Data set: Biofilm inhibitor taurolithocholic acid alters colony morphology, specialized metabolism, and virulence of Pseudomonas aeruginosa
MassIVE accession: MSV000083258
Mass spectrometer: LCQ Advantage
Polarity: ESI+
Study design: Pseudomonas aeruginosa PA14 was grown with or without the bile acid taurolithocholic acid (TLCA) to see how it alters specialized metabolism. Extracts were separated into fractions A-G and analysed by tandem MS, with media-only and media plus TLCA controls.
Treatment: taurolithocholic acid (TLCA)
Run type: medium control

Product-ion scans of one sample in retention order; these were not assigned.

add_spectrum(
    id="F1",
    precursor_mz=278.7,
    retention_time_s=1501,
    data=[(111.6, 5), (148.9, 54), (166.4, 100), (167.0, 5), (204.6, 77), (232.7, 23), (247.2, 18), (250.4, 15), (263.6, 9), (268.2, 19), (270.1, 7), (278.5, 47)]
)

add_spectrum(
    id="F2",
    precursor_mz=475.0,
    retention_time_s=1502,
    data=[(316.9, 14), (334.6, 81), (348.6, 26), (351.4, 24), (352.4, 84), (362.7, 39), (363.9, 13), (365.0, 16), (366.3, 90), (378.4, 10), (379.3, 14), (380.3, 100), (394.3, 100), (474.9, 34)]
)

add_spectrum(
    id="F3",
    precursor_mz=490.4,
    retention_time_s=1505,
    data=[(266.1, 9), (266.7, 22), (279.7, 7), (297.3, 7), (311.6, 14), (378.6, 100), (394.0, 16), (409.1, 21), (410.5, 9), (426.3, 10), (432.6, 11), (445.0, 10), (459.3, 9), (464.6, 11)]
)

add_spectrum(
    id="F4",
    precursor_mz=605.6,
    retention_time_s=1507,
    data=[(362.2, 11), (369.1, 8), (370.0, 5), (425.3, 27), (437.0, 7), (493.1, 74), (496.2, 4), (500.0, 8), (521.0, 8), (549.2, 100), (549.9, 5), (594.9, 32), (596.2, 4), (605.8, 5)]
)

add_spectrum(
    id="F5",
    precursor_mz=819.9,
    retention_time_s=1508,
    data=[(395.4, 31), (509.5, 63), (536.3, 42), (550.2, 21), (635.2, 30), (657.1, 100), (683.4, 32), (702.7, 30), (734.0, 34), (737.8, 13), (758.8, 94), (764.5, 66), (787.1, 36), (799.6, 57)]
)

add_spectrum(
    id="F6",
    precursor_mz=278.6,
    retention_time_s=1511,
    data=[(112.5, 23), (119.9, 10), (149.0, 56), (162.9, 28), (165.8, 23), (166.7, 47), (204.6, 100), (233.0, 13), (250.7, 33), (260.2, 8), (260.9, 8), (278.9, 24)]
)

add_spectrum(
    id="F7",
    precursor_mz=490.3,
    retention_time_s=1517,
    data=[(248.3, 12), (266.6, 100), (350.6, 51), (352.5, 16), (355.8, 22), (368.1, 11), (378.1, 41), (378.8, 81), (379.8, 17), (395.3, 25), (409.6, 44), (459.6, 24), (480.4, 11), (490.0, 42)]
)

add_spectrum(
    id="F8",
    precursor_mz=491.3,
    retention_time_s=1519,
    data=[(266.7, 63), (298.1, 14), (325.7, 14), (352.2, 33), (366.1, 16), (378.7, 100), (379.8, 17), (395.8, 20), (397.3, 23), (409.4, 17), (410.4, 39), (411.5, 16), (417.4, 22), (462.8, 17)]
)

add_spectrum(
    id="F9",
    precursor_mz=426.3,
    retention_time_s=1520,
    data=[(260.9, 10), (278.2, 16), (290.4, 60), (320.7, 23), (345.9, 35), (369.8, 21), (373.0, 9), (393.9, 12), (397.7, 14), (398.9, 11), (400.8, 15), (411.2, 34), (416.0, 52), (426.0, 100)]
)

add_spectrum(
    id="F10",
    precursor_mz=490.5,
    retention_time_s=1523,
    data=[(261.5, 12), (266.5, 91), (350.5, 29), (377.9, 54), (378.7, 100), (385.2, 35), (408.9, 19), (409.5, 14), (410.3, 46), (419.0, 25), (462.9, 23), (469.3, 12), (475.3, 13), (490.3, 21)]
)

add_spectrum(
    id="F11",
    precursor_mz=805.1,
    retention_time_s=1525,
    data=[(413.0, 99), (414.0, 100), (591.0, 36), (786.8, 13), (805.3, 6)]
)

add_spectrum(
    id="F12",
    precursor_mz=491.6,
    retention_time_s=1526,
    data=[(262.5, 7), (266.7, 36), (298.3, 13), (334.5, 6), (365.9, 13), (378.0, 6), (378.7, 100), (379.7, 14), (380.5, 12), (397.0, 7), (410.0, 21), (411.5, 19), (483.5, 10), (486.2, 13)]
)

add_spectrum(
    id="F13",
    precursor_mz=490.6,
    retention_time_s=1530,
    data=[(248.9, 7), (266.7, 51), (284.6, 7), (298.2, 9), (329.8, 9), (377.7, 20), (378.8, 100), (390.4, 7), (407.1, 9), (409.0, 14), (410.1, 20), (429.7, 11), (477.2, 12), (490.3, 21)]
)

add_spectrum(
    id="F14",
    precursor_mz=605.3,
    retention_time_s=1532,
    data=[(306.6, 5), (313.7, 9), (353.9, 6), (418.9, 8), (425.5, 30), (493.0, 65), (493.7, 8), (549.1, 100), (564.0, 7), (569.1, 7), (571.0, 7), (595.0, 22), (596.1, 11), (605.2, 20)]
)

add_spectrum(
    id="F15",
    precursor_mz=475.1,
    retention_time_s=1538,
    data=[(316.7, 10), (334.7, 67), (348.6, 36), (351.0, 15), (351.8, 15), (352.4, 100), (362.7, 37), (364.8, 15), (365.7, 14), (366.4, 73), (379.4, 22), (380.3, 93), (394.3, 77), (474.9, 42)]
)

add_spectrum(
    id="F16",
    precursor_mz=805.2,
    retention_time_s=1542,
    data=[(413.1, 100), (414.0, 84), (485.1, 6), (523.0, 10), (546.8, 14), (591.0, 77), (624.1, 10), (625.3, 7), (648.0, 7), (736.4, 5), (751.6, 11), (759.0, 43), (787.1, 55), (805.0, 13)]
)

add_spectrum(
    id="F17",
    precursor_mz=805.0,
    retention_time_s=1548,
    data=[(412.9, 87), (414.0, 100), (506.3, 5), (590.9, 12), (759.2, 7), (769.5, 7)]
)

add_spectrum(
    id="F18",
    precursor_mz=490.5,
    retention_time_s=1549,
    data=[(219.9, 10), (248.9, 12), (266.6, 63), (280.4, 21), (302.5, 12), (350.5, 9), (370.9, 9), (377.4, 24), (378.7, 100), (396.2, 8), (408.9, 10), (410.2, 31), (432.2, 13), (472.7, 15)]
)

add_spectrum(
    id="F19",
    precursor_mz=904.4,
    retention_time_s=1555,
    data=[(529.5, 7), (536.0, 35), (604.3, 17), (683.1, 32), (787.0, 12), (799.3, 12), (823.2, 10), (857.2, 12), (869.6, 15), (874.3, 10), (875.3, 12), (886.0, 18), (902.5, 9), (904.3, 100)]
)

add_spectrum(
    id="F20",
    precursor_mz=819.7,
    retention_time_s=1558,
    data=[(428.8, 33), (555.3, 45), (563.7, 13), (595.7, 10), (606.7, 37), (623.9, 44), (671.2, 11), (706.6, 33), (758.8, 13), (763.6, 35), (773.7, 58), (788.0, 100), (806.0, 17), (820.0, 89)]
)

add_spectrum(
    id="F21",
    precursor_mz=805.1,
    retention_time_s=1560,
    data=[(412.4, 6), (413.0, 67), (414.0, 100), (475.1, 16), (480.9, 6), (507.5, 8), (609.0, 10), (622.2, 11), (668.8, 18), (758.9, 27), (781.2, 11), (787.1, 13), (790.6, 5), (805.3, 15)]
)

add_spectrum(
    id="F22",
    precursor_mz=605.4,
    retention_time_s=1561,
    data=[(278.8, 7), (365.8, 14), (369.5, 10), (387.4, 11), (410.2, 7), (425.5, 69), (436.8, 19), (478.2, 11), (492.9, 94), (493.5, 32), (530.3, 11), (549.1, 100), (594.9, 50), (595.9, 10)]
)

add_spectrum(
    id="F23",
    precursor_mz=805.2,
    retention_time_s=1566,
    data=[(412.9, 100), (413.9, 76), (470.0, 8), (474.6, 4), (545.3, 4), (590.7, 7), (622.2, 5), (695.2, 11), (725.9, 7), (739.0, 10), (758.9, 17), (772.7, 4), (787.4, 9)]
)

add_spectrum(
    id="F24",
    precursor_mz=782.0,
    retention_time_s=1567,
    data=[(454.9, 73), (535.9, 82), (542.9, 95), (588.9, 79), (669.0, 98), (697.1, 44), (700.5, 74), (701.4, 21), (712.1, 100), (720.0, 53), (735.7, 75), (750.4, 44), (766.4, 39), (767.4, 55)]
)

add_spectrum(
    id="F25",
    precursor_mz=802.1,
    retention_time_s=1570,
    data=[(278.0, 33), (523.9, 58), (622.1, 100), (654.2, 41), (707.2, 46), (739.4, 27), (748.7, 56), (775.0, 47), (783.4, 19), (784.1, 56), (797.6, 16), (802.4, 63)]
)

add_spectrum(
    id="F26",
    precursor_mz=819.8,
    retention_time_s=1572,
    data=[(479.1, 19), (553.2, 26), (625.1, 30), (707.9, 49), (713.4, 38), (724.5, 18), (726.3, 100), (738.2, 43), (751.2, 34), (773.9, 19), (790.8, 33), (791.9, 94), (802.2, 97), (809.8, 36)]
)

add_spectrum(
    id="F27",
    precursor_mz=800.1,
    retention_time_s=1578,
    data=[(387.4, 32), (443.0, 22), (522.0, 37), (553.2, 12), (604.7, 82), (710.1, 32), (712.5, 42), (714.4, 46), (757.3, 24), (762.2, 67), (763.1, 29), (771.9, 10), (790.6, 100), (799.7, 92)]
)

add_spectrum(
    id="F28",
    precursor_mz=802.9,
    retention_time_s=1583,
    data=[(319.0, 28), (404.0, 13), (442.0, 13), (546.9, 100), (644.5, 18), (678.3, 14), (687.6, 50), (700.9, 20), (729.5, 58), (759.2, 43), (784.1, 25), (789.0, 8)]
)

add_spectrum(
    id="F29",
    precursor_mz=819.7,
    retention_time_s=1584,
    data=[(474.9, 26), (523.0, 36), (552.9, 45), (578.8, 34), (618.4, 26), (624.0, 55), (626.3, 28), (634.8, 41), (734.4, 42), (772.4, 35), (773.8, 28), (787.5, 76), (789.0, 100), (818.1, 68)]
)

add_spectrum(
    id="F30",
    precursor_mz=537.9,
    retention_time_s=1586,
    data=[(214.8, 29), (300.3, 30), (313.1, 54), (362.6, 31), (388.6, 59), (404.6, 64), (424.7, 63), (475.1, 42), (478.2, 100), (492.3, 33), (497.9, 53), (504.8, 93), (508.9, 34), (537.9, 32)]
)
